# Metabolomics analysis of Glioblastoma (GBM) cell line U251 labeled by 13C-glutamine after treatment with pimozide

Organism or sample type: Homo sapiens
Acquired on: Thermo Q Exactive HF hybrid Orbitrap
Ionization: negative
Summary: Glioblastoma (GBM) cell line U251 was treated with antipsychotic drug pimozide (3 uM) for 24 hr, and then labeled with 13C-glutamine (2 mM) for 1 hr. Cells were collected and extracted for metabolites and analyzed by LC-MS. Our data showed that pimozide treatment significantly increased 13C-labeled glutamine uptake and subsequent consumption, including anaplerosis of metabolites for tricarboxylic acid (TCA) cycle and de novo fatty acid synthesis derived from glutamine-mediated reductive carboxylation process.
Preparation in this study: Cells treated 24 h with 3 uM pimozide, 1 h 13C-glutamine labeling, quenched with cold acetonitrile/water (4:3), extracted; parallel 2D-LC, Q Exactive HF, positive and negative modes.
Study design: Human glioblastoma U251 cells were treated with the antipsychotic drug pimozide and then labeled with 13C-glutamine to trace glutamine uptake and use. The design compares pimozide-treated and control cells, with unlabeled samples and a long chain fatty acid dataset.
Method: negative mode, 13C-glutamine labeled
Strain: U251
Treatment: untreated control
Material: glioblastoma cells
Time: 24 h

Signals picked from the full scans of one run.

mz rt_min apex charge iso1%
183.963 1.07 6.8e5 - -
191.986 1.07 5.7e5 - -
466.831 1.07 5.1e5 - -
462.837 1.07 5.0e5 - -
403.856 1.07 4.8e5 - -
297.883 1.07 4.5e5 - -
245.920 1.07 4.5e5 - -
228.861 1.07 4.2e5 - -
203.020 1.07 4.2e5 - -
299.880 1.07 2.9e5 - -
239.925 1.07 2.8e5 - -
480.807 1.07 2.5e5 - -
260.979 1.07 2.1e5 - -
195.999 1.07 2.0e5 - -
399.862 1.07 7.4e5 - -
219.046 1.07 7.0e5 - -
417.834 1.07 5.1e5 - -
362.894 1.07 2.8e5 - -
76.891 1.07 2.2e5 - -
346.921 1.07 1.3e6 - -
319.922 1.07 5.4e5 - -
357.877 1.07 4.7e5 - -
334.842 1.07 2.4e5 - -
224.011 1.07 2.3e5 - -
424.847 1.07 2.2e5 - -
420.852 1.07 2.1e5 - -
343.900 1.08 1.2e6 - -
240.958 1.08 6.2e5 - -
355.065 1.08 2.0e5 - -
219.978 1.08 1.4e6 - -
304.936 1.08 1.3e6 - -
341.903 1.08 1.3e6 - -
188.052 1.08 1.2e6 - -
301.916 1.08 7.6e5 - -
286.955 1.08 6.5e5 - -
168.991 1.08 5.8e5 - -
364.891 1.08 5.6e5 - -
235.942 1.08 5.4e5 - -
276.935 1.08 2.7e5 - -
292.072 1.08 1.5e6 - -
